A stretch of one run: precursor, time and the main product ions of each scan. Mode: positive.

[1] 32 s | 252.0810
127.0356 <4>
130.9767 <6>
144.0630 <5>
148.0038 <100>
160.0040 <52>
186.0194 <14>
198.0177 <9>
216.0304 <7>
234.0417 <9>

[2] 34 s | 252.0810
127.0367 <5>
130.9752 <10>
136.0627 <13>
144.0627 <11>
148.0036 <100>
160.0038 <55>
186.0202 <12>
198.0186 <5>
216.0283 <10>
234.0420 <7>

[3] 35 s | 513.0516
230.0697 <3>
283.9883 <13>
301.9975 <1>
409.0012 <5>
421.0031 <16>
447.0167 <2>
464.0124 <1>
482.0278 <6>
495.0400 <5>
513.0508 <100>

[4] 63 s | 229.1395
101.0596 <100>
101.9641 <5>
111.0438 <87>
129.0541 <10>

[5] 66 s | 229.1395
101.0596 <100>
102.9650 <5>
111.0439 <93>
129.0547 <23>

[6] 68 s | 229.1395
101.0597 <100>
111.0440 <80>
129.0542 <15>
141.0905 <4>

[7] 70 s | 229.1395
101.0595 <100>
111.0439 <91>
123.0780 <3>
129.0549 <15>

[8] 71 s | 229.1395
101.0594 <84>
111.0437 <100>
129.0549 <19>

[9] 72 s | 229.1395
101.0599 <100>
101.9644 <4>
111.0439 <100>
129.0544 <21>

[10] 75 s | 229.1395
101.0596 <100>
111.0439 <87>
129.0543 <16>
141.0937 <4>

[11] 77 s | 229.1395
101.0594 <100>
102.9661 <3>
111.0440 <94>
129.0547 <21>

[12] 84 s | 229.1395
101.0596 <100>
111.0438 <86>
129.0541 <11>
141.9598 <3>

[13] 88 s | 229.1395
101.0597 <100>
101.0963 <4>
111.0440 <83>
129.0543 <21>

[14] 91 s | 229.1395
101.0595 <100>
111.0442 <85>
115.0365 <5>
129.0548 <21>

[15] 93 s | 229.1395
101.0594 <100>
111.0442 <93>
115.0360 <6>
129.0546 <15>

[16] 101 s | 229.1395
101.0595 <83>
101.9641 <2>
111.0440 <100>
129.0549 <12>

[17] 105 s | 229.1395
101.0598 <100>
111.0438 <98>
129.0548 <11>

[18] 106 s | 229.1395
101.0599 <92>
111.0440 <100>
123.0802 <5>
129.0543 <16>

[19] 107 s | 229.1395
101.0595 <100>
111.0440 <84>
115.0366 <4>
129.0543 <16>

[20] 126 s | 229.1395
101.0594 <100>
109.0640 <2>
111.0435 <89>
115.0347 <4>
129.0533 <18>

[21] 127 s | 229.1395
101.0595 <100>
111.0438 <94>
121.1014 <3>
129.0548 <15>

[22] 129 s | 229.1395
101.0596 <99>
111.0436 <100>
129.0544 <11>
137.0603 <3>

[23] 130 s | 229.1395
101.0596 <92>
111.0441 <100>
115.0360 <8>
129.0545 <10>

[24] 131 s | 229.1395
101.0594 <100>
102.9650 <2>
111.0435 <81>
115.0361 <12>
129.0554 <15>

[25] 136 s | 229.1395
101.0590 <96>
111.0443 <100>
115.0366 <49>
129.0540 <17>
137.0587 <4>

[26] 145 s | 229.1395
101.0593 <95>
111.0440 <100>
115.0363 <8>
129.0541 <19>
147.1163 <3>

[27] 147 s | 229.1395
101.0597 <100>
111.0439 <100>
115.0374 <3>
129.0544 <17>

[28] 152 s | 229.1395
101.0595 <100>
101.0969 <4>
111.0437 <77>
129.0544 <12>

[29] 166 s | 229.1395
101.0595 <100>
111.0438 <82>
129.0540 <13>
175.1116 <4>

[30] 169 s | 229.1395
101.0598 <100>
111.0443 <81>
129.0543 <18>

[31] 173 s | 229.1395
101.0596 <100>
101.9641 <4>
111.0437 <86>
129.0547 <15>

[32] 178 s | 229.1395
101.0595 <100>
101.0944 <4>
111.0439 <98>
129.0548 <24>

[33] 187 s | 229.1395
101.0596 <100>
108.0429 <4>
111.0441 <97>
129.0542 <17>

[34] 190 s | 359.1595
245.0997 <100>

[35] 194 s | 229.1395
101.0596 <100>
111.0439 <96>
116.9622 <5>
129.0551 <13>

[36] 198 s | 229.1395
101.0594 <79>
111.0439 <100>
129.0440 <3>
129.0545 <19>

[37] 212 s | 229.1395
101.0593 <100>
107.0855 <5>
111.0436 <94>
129.0542 <14>

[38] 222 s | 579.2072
281.0813 <11>
293.0844 <12>
347.0932 <11>
349.1044 <10>
351.0855 <10>
365.1015 <23>
377.1022 <12>
387.1070 <24>
409.1288 <22>
423.1434 <46>
425.1231 <10>
427.1378 <17>
433.1289 <19>
441.1545 <21>
451.1389 <100>
469.1484 <36>
543.1885 <25>
561.1927 <11>

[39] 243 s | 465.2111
419.2059 <15>
420.1859 <2>
437.2154 <3>
438.1996 <13>
465.2107 <100>

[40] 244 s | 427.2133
128.0702 <3>
182.1549 <9>
210.1491 <100>
227.1753 <4>
228.1595 <7>
255.1702 <24>
272.1972 <5>
337.2118 <46>
354.2379 <34>
382.2336 <20>

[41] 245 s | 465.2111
392.1918 <1>
419.2069 <17>
420.1966 <3>
437.2138 <4>
438.2025 <11>
465.2114 <100>

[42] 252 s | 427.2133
129.0531 <8>
210.1485 <14>
251.0709 <7>
279.0643 <36>
281.0818 <5>
297.0752 <100>
298.0844 <8>
305.0769 <17>
323.0897 <31>
329.0811 <11>
335.0934 <17>
347.0917 <97>
365.1024 <20>
391.1175 <26>
409.1284 <66>

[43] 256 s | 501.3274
210.1490 <20>
214.1688 <5>
227.1766 <9>
228.1603 <5>
230.1396 <5>
238.2184 <3>
242.1963 <4>
255.1695 <10>
272.1979 <12>
313.1988 <5>
329.2403 <3>
337.2119 <22>
340.2213 <2>
354.2406 <10>
382.2347 <25>
382.3074 <5>
412.3138 <7>
501.3289 <100>

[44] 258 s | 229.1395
101.0595 <100>
105.0700 <4>
111.0442 <86>
129.0544 <20>
229.1423 <13>

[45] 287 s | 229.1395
101.0599 <100>
111.0438 <70>
129.0550 <8>
165.1268 <4>
229.1414 <21>

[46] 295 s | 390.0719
243.0672 <2>
320.0622 <2>
327.0856 <4>
332.0275 <13>
333.0376 <2>
344.0640 <2>
346.0461 <4>
347.0510 <36>
348.0598 <14>
362.0742 <10>
372.0593 <12>
390.0701 <100>

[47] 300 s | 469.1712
293.0809 <15>
319.0964 <11>
321.0747 <65>
323.0903 <13>
343.0970 <27>
347.0915 <21>
361.1087 <11>
365.1016 <29>
371.0914 <22>
377.1053 <11>
389.1009 <19>
389.1373 <13>
405.1344 <19>
409.1299 <44>
423.1427 <77>
427.1384 <72>
433.1295 <24>
451.1379 <100>

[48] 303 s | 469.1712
293.0821 <14>
319.0967 <38>
321.0744 <11>
343.0972 <16>
347.0920 <18>
361.1056 <8>
365.0992 <10>
371.0926 <10>
387.1231 <11>
389.1045 <14>
389.1409 <7>
405.1337 <16>
407.1133 <8>
409.1295 <44>
415.1166 <7>
423.1441 <100>
433.1248 <10>
451.1390 <74>

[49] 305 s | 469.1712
293.0805 <12>
319.0966 <34>
321.0756 <12>
331.0966 <10>
343.0960 <17>
347.0916 <21>
365.1031 <23>
371.0903 <11>
377.1013 <11>
387.1233 <13>
389.1029 <14>
389.1380 <12>
405.1344 <19>
409.1280 <44>
423.1438 <100>
427.1388 <14>
433.1270 <13>
451.1384 <77>

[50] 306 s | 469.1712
293.0813 <11>
319.0962 <32>
321.0768 <10>
321.1116 <9>
343.0967 <18>
347.0914 <23>
365.1022 <18>
371.0913 <9>
377.1028 <13>
387.1231 <10>
389.1016 <13>
389.1373 <10>
405.1332 <16>
409.1285 <35>
423.1441 <100>
427.1396 <13>
433.1262 <14>
451.1389 <68>

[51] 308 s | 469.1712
293.0814 <8>
319.0967 <30>
321.0764 <8>
321.1119 <12>
343.0950 <15>
347.0910 <22>
365.1009 <18>
371.0927 <9>
377.1025 <14>
387.1232 <10>
389.1012 <12>
389.1387 <11>
405.1336 <15>
409.1292 <33>
423.1437 <100>
427.1377 <10>
433.1268 <15>
451.1392 <66>

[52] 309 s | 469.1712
293.0809 <13>
319.0969 <32>
321.0794 <10>
331.0989 <8>
343.0962 <22>
347.0910 <15>
361.1063 <10>
365.1023 <20>
377.1014 <14>
387.1234 <10>
389.0995 <8>
389.1414 <8>
405.1316 <16>
409.1281 <39>
423.1447 <100>
427.1372 <11>
433.1280 <12>
451.1382 <73>

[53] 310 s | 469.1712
293.0802 <10>
319.0969 <21>
321.0759 <14>
343.0984 <24>
347.0925 <13>
365.1028 <13>
371.0923 <10>
377.1016 <12>
387.1235 <10>
389.1021 <10>
389.1417 <14>
405.1357 <12>
409.1276 <28>
415.1164 <7>
423.1444 <100>
427.1376 <9>
433.1287 <15>
451.1390 <54>

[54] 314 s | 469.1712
198.1486 <100>
210.1492 <61>
255.1700 <29>
272.1972 <59>
297.2525 <36>
319.0971 <30>
321.0731 <26>
336.2281 <24>
337.2123 <79>
347.0934 <28>
354.2385 <50>
382.2341 <34>
409.1308 <38>
423.1446 <94>
424.3174 <62>
433.1287 <21>
451.1404 <83>
451.3276 <21>

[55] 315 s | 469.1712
198.1488 <100>
210.1496 <49>
255.1715 <23>
272.1961 <61>
297.2538 <31>
319.0965 <33>
321.0755 <24>
336.2278 <22>
337.2127 <75>
347.0899 <16>
354.2397 <44>
365.1032 <16>
382.2343 <33>
409.1276 <16>
423.1437 <78>
424.3175 <62>
451.1394 <53>
451.3274 <17>

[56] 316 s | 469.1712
170.1529 <19>
198.1486 <100>
210.1495 <74>
255.1702 <19>
272.1963 <50>
297.2547 <27>
319.0960 <16>
321.0792 <16>
336.2264 <16>
337.2110 <59>
347.0908 <18>
354.2391 <34>
382.2344 <43>
423.1450 <65>
424.3185 <72>
433.1271 <18>
451.1387 <47>
451.3276 <18>

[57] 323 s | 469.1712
293.0821 <12>
305.0810 <9>
319.0983 <17>
321.0736 <11>
321.1131 <6>
343.0966 <19>
347.0913 <19>
365.1023 <14>
371.0934 <11>
377.1004 <12>
389.1042 <9>
395.1115 <6>
405.1323 <14>
409.1276 <27>
415.1169 <8>
423.1444 <100>
433.1260 <10>
451.1395 <85>

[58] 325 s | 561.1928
117.0544 <15>
319.0965 <5>
347.0917 <10>
377.0995 <4>
389.1018 <4>
409.1285 <15>
415.1167 <5>
421.1278 <23>
423.1426 <10>
427.1386 <26>
433.1238 <6>
451.1381 <45>
463.1371 <6>
469.1501 <11>
507.1679 <8>
525.1751 <100>
533.1801 <4>
543.1866 <9>

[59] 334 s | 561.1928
111.0432 <56>
319.0976 <12>
343.0970 <6>
345.1085 <4>
347.0911 <21>
359.0923 <13>
360.0989 <5>
371.0907 <7>
375.0850 <4>
387.0862 <10>
387.1244 <21>
388.0920 <5>
415.1154 <22>
422.1361 <25>
433.1272 <8>
450.1303 <17>
515.1697 <5>
533.1805 <100>

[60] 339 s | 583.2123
115.0758 <8>
339.0860 <4>
347.0905 <3>
349.1076 <3>
373.1050 <4>
409.1271 <3>
417.1255 <8>
423.1450 <7>
433.1271 <9>
435.1439 <22>
451.1385 <26>
453.1522 <18>
469.1492 <53>
523.1975 <11>
537.2111 <8>
565.2065 <29>
583.2175 <100>

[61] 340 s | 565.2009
115.0750 <14>
293.0809 <5>
321.0751 <10>
343.0976 <7>
347.0920 <10>
349.1035 <6>
371.0950 <6>
387.1225 <8>
389.1008 <6>
405.1352 <12>
415.1156 <12>
423.1441 <35>
433.1293 <13>
435.1455 <5>
451.1393 <100>
453.1535 <10>
537.2137 <32>
565.2053 <51>

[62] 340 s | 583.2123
115.0751 <6>
339.0879 <5>
365.1017 <4>
389.0992 <4>
405.1352 <3>
407.1109 <2>
409.1287 <2>
423.1440 <7>
433.1276 <5>
435.1418 <2>
451.1388 <36>
453.1541 <3>
469.1493 <48>
523.1952 <8>
537.2095 <10>
541.2101 <4>
565.2075 <16>
583.2176 <100>

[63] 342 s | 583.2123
115.0753 <5>
319.0968 <2>
321.0760 <2>
339.0864 <4>
365.1028 <3>
389.1038 <3>
405.1354 <3>
407.1138 <2>
415.1165 <2>
423.1441 <8>
433.1282 <7>
451.1396 <35>
469.1490 <53>
523.1964 <8>
537.2124 <8>
541.2054 <4>
565.2062 <15>
583.2175 <100>

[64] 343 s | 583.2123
115.0751 <5>
321.0755 <2>
339.0865 <4>
347.0917 <2>
365.1013 <4>
389.1004 <3>
405.1337 <3>
415.1132 <2>
423.1443 <8>
433.1283 <7>
435.1459 <1>
451.1384 <33>
469.1496 <51>
523.1969 <6>
537.2115 <9>
541.2043 <3>
565.2060 <17>
583.2174 <100>

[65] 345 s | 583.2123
115.0745 <4>
321.0735 <3>
339.0854 <3>
365.1028 <3>
389.1014 <3>
405.1314 <2>
423.1481 <7>
433.1304 <4>
451.1387 <25>
469.1494 <44>
523.1937 <6>
537.2147 <10>
541.2086 <3>
547.1904 <1>
565.2060 <16>
583.2171 <100>

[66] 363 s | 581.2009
111.0443 <10>
331.0947 <5>
361.1104 <4>
373.1112 <7>
391.1184 <8>
399.1267 <4>
415.1163 <4>
417.1341 <7>
435.1415 <11>
451.1404 <12>
469.1471 <4>
481.1518 <6>
521.1768 <6>
535.1901 <14>
545.1811 <45>
563.1507 <6>
563.1906 <100>
581.1975 <72>

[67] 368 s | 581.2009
111.0434 <10>
335.0920 <5>
373.1071 <7>
391.1168 <13>
417.1337 <11>
433.1279 <5>
435.1407 <8>
451.1386 <12>
453.1522 <5>
501.1581 <6>
519.1620 <5>
521.1764 <12>
527.1712 <6>
535.1896 <13>
540.1300 <15>
545.1811 <55>
563.1911 <98>
581.1974 <100>

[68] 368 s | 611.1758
111.0434 <8>
349.0741 <4>
365.1001 <4>
367.0821 <10>
389.1016 <22>
397.0881 <4>
407.1129 <4>
421.0827 <7>
439.1011 <3>
485.1463 <5>
507.1283 <7>
511.1323 <3>
533.1420 <11>
551.1105 <3>
551.1548 <58>
565.1583 <7>
593.1623 <18>
611.1718 <100>

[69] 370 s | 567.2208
115.0753 <5>
305.0821 <6>
373.1090 <5>
417.1331 <2>
435.1433 <17>
453.1537 <72>
549.1706 <2>
549.2120 <2>
567.2225 <100>

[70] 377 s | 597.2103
111.0435 <33>
347.0896 <24>
351.0849 <24>
365.1018 <26>
377.1048 <15>
389.1013 <56>
407.1124 <31>
415.1170 <22>
433.1292 <38>
469.1494 <15>
485.1426 <21>
493.1164 <23>
499.1393 <18>
517.1509 <22>
533.1786 <40>
537.1761 <22>
561.1748 <96>
579.1867 <100>

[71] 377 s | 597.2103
111.0433 <32>
347.0907 <18>
351.0868 <16>
365.1005 <19>
371.0942 <14>
389.1013 <46>
391.1188 <12>
407.1157 <30>
433.1250 <28>
467.1288 <16>
485.1448 <15>
493.1139 <13>
499.1364 <14>
517.1520 <13>
533.1812 <47>
537.1779 <29>
561.1742 <100>
579.1859 <98>

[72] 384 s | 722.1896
130.0476 <7>
421.0761 <4>
445.0739 <7>
463.0834 <9>
591.1330 <6>
593.1425 <5>
599.1393 <5>
617.1476 <18>
634.1728 <4>
635.1589 <24>
676.1858 <20>
681.1495 <13>
681.1758 <5>
694.1942 <9>
704.1803 <100>
722.1907 <30>

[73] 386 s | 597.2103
111.0440 <48>
347.0901 <13>
365.1042 <17>
387.1229 <11>
389.1027 <29>
407.1125 <39>
415.1204 <17>
425.1224 <14>
433.1267 <26>
451.1398 <13>
469.1492 <18>
483.1624 <35>
517.1483 <13>
533.1804 <65>
537.1739 <33>
551.1890 <28>
561.1775 <87>
579.1854 <100>

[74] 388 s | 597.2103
111.0442 <15>
115.0746 <8>
365.1028 <11>
377.1052 <10>
389.1030 <10>
405.1313 <12>
407.1118 <16>
433.1266 <13>
451.1394 <13>
465.1546 <25>
469.1532 <10>
483.1642 <100>
533.1795 <30>
537.1741 <18>
551.1911 <19>
561.1754 <48>
579.1851 <61>
579.2182 <15>

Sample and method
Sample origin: Streptomyces sp. MBT84
Acquired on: Shimadzu 9030 QTOF mass spectrometer
Material: agar culture extract
Dose: 100 µM
Treatment: catechol
Medium: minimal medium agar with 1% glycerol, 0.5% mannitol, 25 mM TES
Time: 5 days
Data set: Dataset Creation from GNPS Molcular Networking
